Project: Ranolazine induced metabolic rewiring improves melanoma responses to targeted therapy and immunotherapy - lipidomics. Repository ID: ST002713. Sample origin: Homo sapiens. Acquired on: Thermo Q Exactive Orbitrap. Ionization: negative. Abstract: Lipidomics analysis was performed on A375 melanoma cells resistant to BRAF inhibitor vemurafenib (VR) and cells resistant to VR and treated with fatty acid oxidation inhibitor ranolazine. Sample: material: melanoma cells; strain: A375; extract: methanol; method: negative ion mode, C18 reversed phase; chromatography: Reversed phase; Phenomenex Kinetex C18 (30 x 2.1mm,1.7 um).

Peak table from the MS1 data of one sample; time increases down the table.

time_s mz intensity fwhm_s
285 144.027 2.0e4 3
285 172.957 1.8e4 2
285 154.947 1.7e4 2
285 168.002 9.6e4 8
285 223.020 8.7e4 4
285 305.024 8.2e4 6
285 141.052 7.8e4 2
285 200.945 5.3e4 4
285 387.027 4.4e4 7
285 291.008 2.7e4 2
285 766.540 2.3e4 7
285 143.020 1.5e4 11
285 818.593 4.7e4 5
285 748.529 1.3e4 2
286 160.973 3.6e4 11
286 276.875 2.5e4 3
286 161.081 1.7e4 9
286 159.978 3.9e4 13
287 170.118 4.5e4 4
287 228.160 4.4e4 1
287 211.109 3.3e4 4
287 223.145 3.0e4 4
287 182.082 2.7e4 4
287 152.071 2.4e4 8
287 286.166 2.2e4 5
287 198.897 2.1e4 4
287 197.093 1.9e4 5
287 255.135 1.7e4 3
287 742.541 1.7e4 4
287 196.901 1.5e4 3
287 194.118 1.3e4 2
287 816.577 2.1e4 6
287 148.076 1.7e4 5
287 285.923 1.5e4 5
287 282.949 2.8e4 5
287 819.597 2.5e4 4
287 482.255 2.2e4 4
287 364.952 1.3e4 3
287 189.030 1.1e4 4
288 174.001 1.7e4 7
288 267.160 1.1e4 6
288 788.546 8.9e4 6
288 283.167 5.8e4 3
288 269.151 3.1e4 4
288 131.034 2.5e4 13
288 214.145 2.4e4 3
288 226.145 2.1e4 5
288 810.529 1.9e4 6
288 246.981 1.9e4 10
288 838.560 1.8e4 6
288 155.082 1.7e4 4
288 174.113 1.7e4 5
288 787.533 1.6e4 6
288 469.030 1.6e4 7
288 228.124 1.6e4 2
288 345.016 1.5e4 6
288 288.182 1.5e4 5
288 210.113 1.5e4 5
288 189.113 1.5e4 5
288 410.988 1.5e4 5
288 212.093 1.4e4 5
288 180.102 1.3e4 6
288 151.087 1.3e4 3
288 1479.983 1.1e4 5
288 209.154 1.1e4 3
289 303.233 3.0e4 9
289 188.129 2.6e4 6
289 760.514 2.5e4 6
289 836.545 2.4e4 5
289 216.124 2.2e4 5
289 885.551 2.0e4 6
289 328.985 2.0e4 6
289 186.113 1.8e4 6
289 339.327 1.7e4 7
289 225.124 1.6e4 3
289 295.265 1.5e4 8
289 244.155 1.4e4 5
289 138.055 1.0e4 5
289 445.354 2.1e4 9
289 834.530 1.9e4 5
289 153.066 1.3e4 3
289 237.150 1.2e4 12
289 280.237 1.2e4 10
289 461.116 1.1e4 4
289 192.102 1.1e4 11
289 786.530 3.1e4 6
289 482.756 1.5e4 5
289 141.066 1.3e4 6
290 361.260 2.3e4 8
290 1379.993 1.4e4 9
291 391.198 1.1e4 3
291 325.079 9.4e3 3
291 364.961 1.7e4 7
292 314.198 9.1e3 2
292 1279.997 1.5e4 5
292 403.234 8.7e3 4
293 403.307 1.8e4 9
294 403.271 3.5e4 10
294 299.027 8.0e3 4
294 406.289 7.5e3 3
